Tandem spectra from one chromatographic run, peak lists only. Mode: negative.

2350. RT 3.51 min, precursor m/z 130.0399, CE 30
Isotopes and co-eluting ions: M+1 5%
{"peakList": {"130.0399": 999, "112.0755": 107, "92.0809": 109, "89.0134": 538}}

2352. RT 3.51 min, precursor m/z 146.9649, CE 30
{"peakList": {"116.7891": 939, "87.6091": 973, "87.5802": 915, "81.6455": 959, "70.1509": 999}}

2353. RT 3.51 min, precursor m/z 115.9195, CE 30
{"peakList": {"115.9196": 999, "99.9247": 342, "89.0132": 575}}

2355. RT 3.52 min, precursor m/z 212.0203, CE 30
{"peakList": {"156.0117": 208, "148.1122": 999, "146.0966": 456, "141.0006": 286, "136.0426": 223, "134.0272": 62, "92.0493": 294}}

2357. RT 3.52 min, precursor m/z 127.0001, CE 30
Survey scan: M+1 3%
{"peakList": {"84.5098": 999, "84.4813": 918, "78.6387": 991}}

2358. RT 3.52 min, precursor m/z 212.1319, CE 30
{"peakList": {"212.1340": 56, "156.0116": 199, "148.1122": 999, "146.0965": 414, "141.0005": 263, "136.0426": 202, "92.0493": 259}}

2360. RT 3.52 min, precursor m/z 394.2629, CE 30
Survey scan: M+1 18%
{"peakList": {"220.7277": 999, "159.0178": 730, "94.6606": 681, "79.8061": 638}}

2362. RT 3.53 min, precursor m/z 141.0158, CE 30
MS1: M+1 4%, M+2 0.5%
{"peakList": {"141.0195": 999, "139.0377": 258, "83.1014": 273}}

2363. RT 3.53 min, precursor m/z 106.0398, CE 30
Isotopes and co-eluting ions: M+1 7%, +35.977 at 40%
{"peakList": {"106.0399": 999, "92.4328": 26}}

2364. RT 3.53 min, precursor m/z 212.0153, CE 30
{"peakList": {"156.0114": 205, "148.1122": 999, "146.0965": 435, "141.0005": 300, "136.0427": 212, "92.0494": 335}}

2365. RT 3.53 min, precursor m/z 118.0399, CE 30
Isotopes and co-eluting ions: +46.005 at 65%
{"peakList": {"118.0398": 999, "106.8693": 117, "100.9247": 404, "91.0290": 576}}

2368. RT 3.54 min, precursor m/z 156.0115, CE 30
{"peakList": {"156.0115": 999, "129.0448": 44, "92.0493": 384, "78.9719": 14}}

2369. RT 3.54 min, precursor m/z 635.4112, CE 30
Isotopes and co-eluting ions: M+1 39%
{"peakList": {"635.4113": 999, "473.3085": 33, "311.2019": 582, "149.0962": 152}}

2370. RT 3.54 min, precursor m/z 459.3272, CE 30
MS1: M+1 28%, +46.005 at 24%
{"peakList": {"459.3271": 999, "333.3162": 52, "230.2335": 8, "201.1567": 9, "125.0232": 39}}

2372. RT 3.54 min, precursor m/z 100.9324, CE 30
{"peakList": {"100.9323": 999, "99.9246": 735}}

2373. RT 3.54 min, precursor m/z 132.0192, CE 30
{"peakList": {"107.0018": 280, "103.1062": 301, "91.0291": 999, "77.0132": 528}}

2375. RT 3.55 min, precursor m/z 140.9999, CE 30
{"peakList": {"125.5270": 999}}

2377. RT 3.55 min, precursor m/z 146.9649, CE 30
{"peakList": {"130.1654": 999, "85.7167": 786, "75.2021": 979}}

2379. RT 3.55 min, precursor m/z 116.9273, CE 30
{"peakList": {"116.9271": 999, "99.9246": 217, "90.0084": 34}}

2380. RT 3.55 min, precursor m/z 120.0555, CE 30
{"peakList": {"120.0555": 999, "101.8615": 57, "79.0288": 63}}

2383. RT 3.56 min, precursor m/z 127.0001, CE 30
{"peakList": {"89.2700": 874, "88.7803": 823, "88.0687": 976, "78.3102": 999}}

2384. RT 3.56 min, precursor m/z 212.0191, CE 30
{"peakList": {"156.0115": 195, "148.1122": 999, "146.0966": 431, "141.0004": 269, "136.0428": 236, "134.0267": 58, "92.0493": 306}}

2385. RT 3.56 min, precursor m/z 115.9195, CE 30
{"peakList": {"115.9195": 999, "106.8917": 81, "103.9346": 88, "99.9242": 155, "89.0133": 497}}

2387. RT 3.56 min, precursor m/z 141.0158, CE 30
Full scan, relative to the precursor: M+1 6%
{"peakList": {"132.1036": 819, "88.6981": 999, "82.5778": 853}}

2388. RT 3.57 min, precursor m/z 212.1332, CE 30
{"peakList": {"156.0113": 181, "148.1121": 999, "146.0966": 419, "141.0003": 279, "136.0427": 215, "92.0493": 277}}

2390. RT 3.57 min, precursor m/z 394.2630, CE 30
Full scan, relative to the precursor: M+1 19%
{"peakList": {"220.7180": 999, "155.5536": 811, "123.2178": 848, "97.2477": 679, "81.3096": 714, "79.5663": 850}}

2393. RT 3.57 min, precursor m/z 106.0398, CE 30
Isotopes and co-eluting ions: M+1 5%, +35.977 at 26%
{"peakList": {"106.0399": 999, "86.2733": 25, "83.6549": 24, "75.5186": 26}}

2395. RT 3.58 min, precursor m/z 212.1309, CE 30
{"peakList": {"156.0115": 192, "148.1121": 999, "146.0965": 443, "141.0005": 297, "136.0427": 200, "92.0493": 273}}

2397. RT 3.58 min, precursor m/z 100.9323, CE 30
{"peakList": {"100.9324": 999, "99.9447": 9, "99.9246": 782}}

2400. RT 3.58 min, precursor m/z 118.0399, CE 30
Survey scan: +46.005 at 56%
{"peakList": {"118.0402": 999, "100.9251": 385, "91.0292": 566, "70.8873": 86}}

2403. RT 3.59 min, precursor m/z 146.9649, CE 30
{"peakList": {"138.5061": 814, "131.4678": 914, "120.1758": 847, "95.3254": 761, "90.6578": 822, "70.5955": 999}}

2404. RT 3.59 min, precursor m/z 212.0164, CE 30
{"peakList": {"156.0115": 238, "148.1122": 999, "146.0966": 508, "141.0004": 332, "136.0428": 272, "92.0493": 313}}

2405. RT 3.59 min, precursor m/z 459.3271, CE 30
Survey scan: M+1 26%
{"peakList": {"459.3273": 999, "403.2667": 8, "114.8371": 6, "114.8291": 10}}

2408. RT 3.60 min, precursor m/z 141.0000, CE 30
{"peakList": {"114.0089": 999, "78.8881": 621}}

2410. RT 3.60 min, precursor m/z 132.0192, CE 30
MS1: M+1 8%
{"peakList": {"119.0899": 179, "91.0290": 714, "77.0131": 999}}

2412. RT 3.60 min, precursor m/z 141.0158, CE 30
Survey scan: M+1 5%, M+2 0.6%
{"peakList": {"141.0192": 999, "114.0085": 483}}

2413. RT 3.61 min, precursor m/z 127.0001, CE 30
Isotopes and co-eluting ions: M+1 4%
{"peakList": {"108.0955": 889, "83.0813": 999, "71.2260": 930, "70.3583": 837}}

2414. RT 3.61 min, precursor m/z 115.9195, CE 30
{"peakList": {"115.9195": 999, "99.9246": 81, "89.0135": 436}}

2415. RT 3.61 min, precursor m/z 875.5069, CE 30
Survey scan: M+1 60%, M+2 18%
{"peakList": {"793.5052": 577, "303.2330": 673, "279.2331": 999, "259.2422": 59, "152.9949": 59}}

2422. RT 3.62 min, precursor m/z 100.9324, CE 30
{"peakList": {"100.9323": 999, "75.9048": 6}}

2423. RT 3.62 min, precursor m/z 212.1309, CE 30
{"peakList": {"156.0116": 209, "148.1121": 999, "146.0965": 415, "141.0004": 283, "136.0427": 198, "92.0494": 271}}

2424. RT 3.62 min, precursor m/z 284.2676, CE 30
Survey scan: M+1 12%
{"peakList": {"284.2678": 999, "191.1013": 6, "178.9101": 7, "124.8412": 5, "71.0656": 8}}

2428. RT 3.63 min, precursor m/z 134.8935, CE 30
{"peakList": {"134.8936": 999, "99.9242": 21}}

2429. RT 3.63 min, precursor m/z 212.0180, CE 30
{"peakList": {"156.0115": 217, "148.1121": 999, "146.0965": 459, "141.0005": 311, "136.0429": 189, "92.0493": 301}}

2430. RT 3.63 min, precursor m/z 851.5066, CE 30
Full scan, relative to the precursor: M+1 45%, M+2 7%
{"peakList": {"769.5046": 414, "279.2331": 999}}

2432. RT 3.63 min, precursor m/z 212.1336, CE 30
{"peakList": {"212.1355": 90, "156.0117": 217, "148.1122": 999, "146.0965": 490, "141.0005": 326, "136.0425": 221, "134.0268": 60, "92.0493": 324}}

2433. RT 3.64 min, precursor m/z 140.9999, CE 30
{"peakList": {"114.0084": 999, "89.9329": 764}}

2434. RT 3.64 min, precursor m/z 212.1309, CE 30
{"peakList": {"156.0114": 206, "148.1122": 999, "146.0965": 452, "141.0004": 266, "136.0426": 181, "134.0266": 60, "92.0494": 290}}

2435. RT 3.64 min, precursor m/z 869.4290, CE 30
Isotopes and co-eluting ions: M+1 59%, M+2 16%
{"peakList": {"869.4280": 999, "851.4206": 204, "499.1566": 461, "279.2329": 212, "236.9257": 205, "235.9190": 132, "196.8945": 415, "179.8913": 200, "152.9946": 444, "78.9578": 306}}

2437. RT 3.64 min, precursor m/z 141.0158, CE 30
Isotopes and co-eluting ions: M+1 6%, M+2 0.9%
{"peakList": {"141.0448": 616, "141.0191": 999}}

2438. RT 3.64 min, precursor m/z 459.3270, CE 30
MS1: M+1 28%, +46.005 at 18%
{"peakList": {"459.3272": 999, "215.1104": 13, "114.8379": 8}}

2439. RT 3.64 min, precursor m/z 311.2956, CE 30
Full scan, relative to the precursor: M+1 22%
{"peakList": {"311.2959": 999, "218.4443": 14}}

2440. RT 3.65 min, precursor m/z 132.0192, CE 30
{"peakList": {"120.0473": 250, "91.0289": 500, "77.0132": 999}}

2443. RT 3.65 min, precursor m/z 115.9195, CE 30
{"peakList": {"115.9194": 999, "110.9407": 106, "109.1080": 106, "99.9242": 157, "89.0129": 521, "87.0304": 106}}

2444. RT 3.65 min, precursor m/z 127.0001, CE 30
{"peakList": {"86.7509": 802, "79.5012": 999}}

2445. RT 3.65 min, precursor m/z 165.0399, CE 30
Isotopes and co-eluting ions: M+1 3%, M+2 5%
{"peakList": {"165.0400": 313, "149.0085": 999}}

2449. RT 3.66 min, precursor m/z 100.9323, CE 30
{"peakList": {"101.0591": 8, "100.9324": 999, "99.9246": 755}}

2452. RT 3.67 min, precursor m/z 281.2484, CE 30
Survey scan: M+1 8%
{"peakList": {"281.2486": 999, "220.2083": 10}}

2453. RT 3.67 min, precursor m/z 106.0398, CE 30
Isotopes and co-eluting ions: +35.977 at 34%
{"peakList": {"106.0398": 999, "90.0081": 31, "80.1432": 28}}

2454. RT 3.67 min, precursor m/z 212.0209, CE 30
{"peakList": {"156.0118": 209, "148.1121": 999, "146.0966": 463, "141.0005": 310, "136.0426": 228, "134.0272": 73, "92.0493": 307}}

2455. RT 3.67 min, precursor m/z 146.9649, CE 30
{"peakList": {"132.2912": 999, "117.7190": 986}}

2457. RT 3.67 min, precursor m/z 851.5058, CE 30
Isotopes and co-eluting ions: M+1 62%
{"peakList": {"769.5045": 438, "281.2486": 94, "279.2331": 999, "277.2185": 90, "152.9948": 37}}

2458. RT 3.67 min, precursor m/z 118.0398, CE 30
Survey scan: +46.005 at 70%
{"peakList": {"118.0396": 999, "100.9248": 264, "91.0290": 725}}

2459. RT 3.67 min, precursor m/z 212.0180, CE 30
{"peakList": {"156.0118": 212, "148.1123": 999, "146.0966": 436, "141.0005": 285, "136.0429": 224, "134.0268": 56, "92.0493": 289}}

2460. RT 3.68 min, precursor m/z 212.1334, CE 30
{"peakList": {"156.0114": 193, "148.1121": 999, "146.0965": 468, "141.0004": 297, "136.0427": 243, "134.0271": 51, "92.0494": 277}}

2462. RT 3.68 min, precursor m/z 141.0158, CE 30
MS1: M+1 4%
{"peakList": {"141.0198": 999, "87.9365": 573, "86.6980": 476, "77.8568": 423}}

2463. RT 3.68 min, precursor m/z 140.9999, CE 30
{"peakList": {"103.3534": 999}}

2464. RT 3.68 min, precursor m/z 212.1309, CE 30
{"peakList": {"212.1342": 65, "156.0115": 238, "148.1122": 999, "146.0965": 450, "141.0005": 339, "136.0427": 223, "134.0269": 54, "92.0492": 293}}

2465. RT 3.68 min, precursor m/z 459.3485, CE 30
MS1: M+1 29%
{"peakList": {"418.2137": 32, "415.3595": 155, "397.3480": 135, "382.9523": 33, "333.3165": 999, "165.0553": 260, "145.0470": 31, "125.0234": 919}}

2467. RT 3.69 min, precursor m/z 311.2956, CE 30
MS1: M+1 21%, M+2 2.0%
{"peakList": {"311.3831": 6, "311.2957": 999, "311.2100": 8, "311.1738": 25}}

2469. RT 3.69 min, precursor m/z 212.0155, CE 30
{"peakList": {"156.0115": 189, "148.1122": 999, "146.0965": 467, "141.0004": 305, "136.0425": 210, "92.0493": 285}}

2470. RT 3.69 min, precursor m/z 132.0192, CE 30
{"peakList": {"99.9585": 260, "91.0290": 928, "78.9066": 257, "77.0130": 999}}

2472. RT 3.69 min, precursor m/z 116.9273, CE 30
{"peakList": {"116.9271": 999, "99.9245": 250, "97.0654": 8, "90.0083": 36}}

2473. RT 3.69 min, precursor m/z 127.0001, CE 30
{"peakList": {"112.9906": 999}}

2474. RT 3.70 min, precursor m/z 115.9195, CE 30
{"peakList": {"115.9198": 999, "99.9242": 154, "89.0132": 498, "80.0615": 93}}

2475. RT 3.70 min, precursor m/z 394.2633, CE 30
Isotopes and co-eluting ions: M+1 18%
{"peakList": {"247.6121": 660, "220.7128": 999, "139.7149": 599, "128.3726": 590, "92.1843": 602}}

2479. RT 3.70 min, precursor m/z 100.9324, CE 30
{"peakList": {"100.9324": 999, "99.9246": 724}}

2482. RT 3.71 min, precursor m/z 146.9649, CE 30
{"peakList": {"114.7918": 940, "110.6634": 955, "106.4175": 997, "77.4380": 999}}

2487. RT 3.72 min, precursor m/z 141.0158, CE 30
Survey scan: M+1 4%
{"peakList": {"141.0194": 999, "76.6351": 566, "71.6790": 671}}

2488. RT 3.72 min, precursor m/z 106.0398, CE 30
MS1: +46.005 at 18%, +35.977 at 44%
{"peakList": {"106.0398": 999, "79.4041": 34}}

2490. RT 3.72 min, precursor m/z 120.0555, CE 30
{"peakList": {"120.0555": 999, "107.1491": 59, "87.6588": 49, "71.8196": 48}}

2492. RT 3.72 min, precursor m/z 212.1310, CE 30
{"peakList": {"156.0114": 207, "148.1122": 999, "146.0965": 499, "141.0004": 332, "136.0426": 247, "92.0493": 325}}

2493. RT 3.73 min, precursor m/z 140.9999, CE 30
{"peakList": {"132.6024": 978, "100.5345": 999}}

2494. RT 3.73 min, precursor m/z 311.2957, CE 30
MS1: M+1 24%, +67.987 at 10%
{"peakList": {"311.2956": 999, "304.2434": 26, "224.2340": 15, "183.0118": 19, "88.9362": 14, "80.9676": 12, "73.0526": 13}}

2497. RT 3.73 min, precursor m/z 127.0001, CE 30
{"peakList": {"77.3320": 999}}

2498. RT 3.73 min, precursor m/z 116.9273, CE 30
{"peakList": {"116.9271": 999, "99.9244": 227, "90.0081": 31, "85.0640": 8, "75.9331": 7}}

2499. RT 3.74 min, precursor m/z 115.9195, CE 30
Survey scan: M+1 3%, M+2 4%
{"peakList": {"115.9194": 999, "99.9247": 224, "89.0133": 653}}

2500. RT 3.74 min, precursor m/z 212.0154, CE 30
{"peakList": {"156.0114": 218, "148.1121": 999, "146.0965": 404, "141.0005": 271, "136.0428": 207, "134.0269": 60, "92.0494": 300}}

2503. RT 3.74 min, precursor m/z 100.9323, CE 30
{"peakList": {"100.9323": 999, "99.9246": 678}}

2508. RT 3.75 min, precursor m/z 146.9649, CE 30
{"peakList": {"124.0159": 941, "73.0516": 999}}

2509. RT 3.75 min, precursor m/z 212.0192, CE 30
{"peakList": {"156.0114": 194, "148.1121": 999, "146.0966": 431, "141.0004": 320, "136.0427": 208, "134.0269": 54, "92.0492": 295}}

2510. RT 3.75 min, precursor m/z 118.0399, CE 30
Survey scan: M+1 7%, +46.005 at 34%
{"peakList": {"118.0397": 999, "100.9244": 142, "91.0288": 616}}

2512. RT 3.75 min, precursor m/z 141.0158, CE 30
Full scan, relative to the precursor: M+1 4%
{"peakList": {"141.0192": 999, "137.7346": 576, "114.6101": 520, "89.5229": 557}}

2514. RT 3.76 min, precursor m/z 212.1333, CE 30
{"peakList": {"156.0116": 218, "148.1122": 999, "146.0965": 414, "141.0006": 287, "136.0425": 212, "92.0493": 300}}

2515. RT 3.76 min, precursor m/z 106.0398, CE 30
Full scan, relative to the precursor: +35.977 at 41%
{"peakList": {"106.0398": 999, "73.3854": 27}}

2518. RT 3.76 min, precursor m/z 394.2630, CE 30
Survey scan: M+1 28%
{"peakList": {"319.9836": 491, "239.8385": 478, "217.5784": 999, "217.5563": 583, "172.6704": 415, "134.2139": 388, "94.5552": 450}}

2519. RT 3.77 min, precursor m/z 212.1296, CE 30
{"peakList": {"156.0113": 215, "148.1122": 999, "146.0965": 438, "141.0005": 348, "136.0426": 226, "134.0270": 59, "92.0493": 299}}

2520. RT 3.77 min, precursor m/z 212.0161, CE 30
{"peakList": {"156.0115": 236, "148.1122": 999, "146.0965": 483, "141.0003": 251, "136.0427": 197, "134.0271": 67, "92.0494": 297}}

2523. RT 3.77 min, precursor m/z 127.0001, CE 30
{"peakList": {"89.7291": 999, "84.8565": 855, "71.7244": 737}}

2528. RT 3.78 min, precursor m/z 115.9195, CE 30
{"peakList": {"115.9196": 999, "99.9246": 171, "89.0133": 569, "81.1126": 117}}

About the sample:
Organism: Homo sapiens
Mass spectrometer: Thermo Q Exactive HF hybrid Orbitrap
Sample: time: 6 days; mass range: lowmz; method: reversed phase C18, negative mode; material: iPSC-derived cardiomyocytes; treatment: fatty acid supplementation; genotype: HADHA knockout
Title: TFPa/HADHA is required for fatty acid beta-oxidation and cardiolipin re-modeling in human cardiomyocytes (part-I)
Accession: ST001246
